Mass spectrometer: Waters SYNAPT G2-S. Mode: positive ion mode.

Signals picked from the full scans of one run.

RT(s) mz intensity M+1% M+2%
121 180.139 1.0e4 - -
121 493.281 1.0e4 32 -
121 109.102 9.2e3 - -
122 234.149 2.2e4 16 -
123 172.097 2.5e4 9 -
123 297.145 2.4e4 15 -
123 251.139 2.1e4 - -
123 255.134 1.0e4 - -
125 146.060 6.6e4 - -
125 257.081 3.8e4 14 -
125 433.113 1.7e4 - -
126 194.081 8.3e3 - -
127 301.212 4.5e4 - -
127 180.102 2.4e4 - -
127 225.110 2.1e4 - -
127 331.136 1.6e4 - -
127 208.097 1.0e4 - -
129 234.149 1.0e4 - -
131 182.129 2.4e4 11 -
131 147.044 1.9e4 - -
131 170.097 1.1e4 17 -
132 431.097 3.0e4 - -
132 255.065 2.5e4 - -
132 240.160 1.3e4 - -
133 297.144 2.5e4 16 5
133 319.126 2.4e4 - -
133 238.105 1.3e4 12 -
133 216.123 1.1e4 - -
134 438.238 1.6e4 32 -
136 206.079 1.9e4 - -
136 109.065 9.6e3 - -
139 130.065 1.8e5 - -
139 233.092 4.0e4 - -
139 158.060 9.2e3 - -
140 270.079 5.7e4 - -
140 190.123 3.7e4 - -
141 182.129 1.7e5 9 -
141 257.081 6.0e4 14 -
145 395.176 1.8e5 - -
145 208.095 5.4e4 - -
145 226.144 2.2e4 14 -
145 186.113 1.9e4 - -
145 248.126 1.7e4 - -
145 266.136 1.3e4 15 -
147 447.092 1.6e5 - -
147 271.060 1.6e5 13 -
147 433.113 1.2e4 - -
148 301.070 9.8e3 - -
149 503.118 3.5e4 - -
149 255.065 1.7e4 - -
150 344.207 2.1e4 16 -
151 316.212 2.2e4 19 -
152 371.176 5.8e4 - -
152 234.149 1.1e4 - -
153 273.076 4.7e4 14 -
153 252.121 2.8e4 12 -
153 230.139 1.8e4 15 -
153 449.108 1.8e4 21 -
153 373.147 9.4e3 - -
157 316.212 4.5e4 16 -
160 255.065 5.4e4 14 2
160 202.123 1.3e4 - -
160 206.081 1.1e4 - -
161 239.139 3.0e4 12 -
161 271.060 2.1e4 18 -
161 134.097 1.8e4 10 -
161 305.111 1.6e4 - -
161 335.022 1.2e4 17 8
165 289.116 3.4e4 - -
165 191.118 9.2e3 - -
167 220.064 6.9e4 9 5
167 145.991 1.9e4 - -
167 235.018 1.4e4 - -
168 252.160 1.0e4 19 -
168 285.076 8.6e3 23 -
169 267.138 1.4e4 18 -
170 175.148 5.9e4 13 -
170 346.223 8.5e3 - -
170 409.183 7.9e3 22 -
173 177.164 1.5e4 12 -
173 411.199 1.4e4 23 -
174 309.145 2.2e4 18 5
177 273.075 8.6e3 - -
178 146.060 1.4e4 - -
178 118.065 1.2e4 - -
185 436.160 7.4e4 20 3
185 243.102 6.9e4 13 -
185 441.115 3.0e4 21 -
185 383.112 2.1e4 21 -
185 123.044 1.3e4 - -
185 457.085 1.0e4 - -
185 308.104 9.1e3 - -
187 416.264 1.4e4 22 -
190 297.145 4.9e4 13 -
190 319.126 1.8e4 - -
190 255.134 9.6e3 - -
190 192.102 8.9e3 - -
192 243.102 1.2e5 13 1
192 383.113 9.4e4 20 -
192 436.160 7.8e4 20 4
